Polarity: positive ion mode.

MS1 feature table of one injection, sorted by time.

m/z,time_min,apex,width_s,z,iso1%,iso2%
109.108,14.79,4.1e0,6,-,-,-
458.452,14.81,1.1e1,8,-,-,-
185.938,14.81,1.0e1,13,-,-,-
133.944,14.81,8.1e0,13,-,-,-
199.192,14.83,5.1e0,9,-,-,-
109.520,14.83,4.1e0,5,-,-,-
147.942,14.84,2.2e1,16,-,-,-
153.136,14.84,1.2e1,9,-,-,-
171.154,14.84,1.0e1,16,-,-,-
114.963,14.86,9.0e0,4,-,-,-
103.966,14.88,6.1e0,5,-,-,-
428.399,14.89,8.1e0,12,-,-,-
615.539,14.91,1.0e1,8,-,-,-
928.295,14.91,6.1e0,9,-,-,-
338.365,14.93,1.7e1,28,-,-,-
746.619,14.93,1.2e1,15,-,-,-
284.307,14.93,1.1e1,9,-,-,-
352.192,14.93,9.1e0,5,-,-,-
133.946,14.93,5.1e0,7,-,-,-
532.439,14.93,5.1e0,10,-,-,-
746.600,14.95,1.3e1,11,-,-,-
526.457,14.96,2.5e1,5,-,-,-
102.094,14.96,1.6e1,7,-,-,-
297.098,14.96,1.0e1,13,-,-,-
265.265,14.96,5.1e0,10,-,-,-
408.387,14.98,1.3e1,7,-,-,-
673.574,14.98,6.1e0,11,-,-,-
145.963,15.00,2.8e1,19,-,-,-
614.529,15.00,2.6e1,12,-,-,-
391.309,15.00,1.8e1,12,-,-,-
715.241,15.00,1.6e1,3,-,-,-
140.978,15.00,1.4e1,6,-,-,-
147.945,15.01,2.7e1,17,-,-,-
449.397,15.01,5.1e0,8,-,-,-
139.994,15.03,2.7e1,16,-,-,-
186.993,15.03,1.9e1,37,-,-,-
111.525,15.03,1.1e1,9,-,-,-
109.522,15.03,7.1e0,6,-,-,-
128.039,15.05,1.2e1,18,-,-,-
705.255,15.05,7.1e0,7,-,-,-
